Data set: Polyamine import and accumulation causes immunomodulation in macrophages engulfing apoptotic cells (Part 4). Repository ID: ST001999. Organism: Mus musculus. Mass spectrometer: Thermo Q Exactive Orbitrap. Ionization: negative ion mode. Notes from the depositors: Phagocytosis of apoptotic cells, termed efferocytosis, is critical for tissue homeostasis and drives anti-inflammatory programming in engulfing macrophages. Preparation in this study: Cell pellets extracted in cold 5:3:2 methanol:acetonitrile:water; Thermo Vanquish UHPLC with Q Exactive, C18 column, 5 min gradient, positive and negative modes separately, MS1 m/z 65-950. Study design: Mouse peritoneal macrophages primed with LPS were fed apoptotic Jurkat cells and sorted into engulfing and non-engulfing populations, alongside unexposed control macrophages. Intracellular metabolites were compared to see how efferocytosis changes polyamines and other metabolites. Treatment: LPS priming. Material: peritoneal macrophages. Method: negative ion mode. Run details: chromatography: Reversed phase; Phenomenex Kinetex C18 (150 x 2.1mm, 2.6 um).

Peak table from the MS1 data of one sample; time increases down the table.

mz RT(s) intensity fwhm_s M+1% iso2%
130.049 176 1.7e4 12 - -
242.115 177 1.3e4 14 - -
144.043 177 3.3e4 14 - -
135.944 177 2.0e4 44 - -
182.056 177 1.4e4 3 - -
217.853 177 1.4e4 8 - -
246.099 177 1.3e4 4 - -
156.943 177 1.3e4 4 - -
114.008 178 3.0e4 6 - -
168.040 178 1.5e4 48 - -
190.061 178 1.5e4 56 - -
165.004 178 1.4e4 11 - -
245.079 178 1.3e4 7 - -
99.006 178 1.3e4 3 - -
168.999 178 1.3e4 8 - -
125.927 178 1.3e4 3 - -
205.966 178 1.2e4 3 - -
122.030 178 1.2e4 3 - -
133.022 178 1.2e4 5 - -
104.011 178 1.2e4 4 - -
235.073 178 1.1e4 8 - -
117.931 178 9.6e3 3 - -
143.106 178 1.2e4 7 - -
107.031 179 3.5e4 4 - -
197.082 179 1.7e4 52 - -
221.121 179 1.6e4 24 - -
133.003 179 1.3e4 3 - -
208.062 179 1.3e4 5 - -
229.120 179 1.2e4 4 - -
201.052 179 1.5e4 3 - -
214.084 179 1.4e4 15 - -
267.111 179 1.3e4 10 - -
219.088 179 1.2e4 4 - -
154.040 179 1.2e4 4 - -
195.051 180 9.6e3 3 - -
107.031 180 3.4e4 12 - -
125.017 180 1.2e4 7 - -
193.036 180 1.1e4 7 - -
257.115 181 1.6e4 49 - -
153.991 181 1.5e4 16 - -
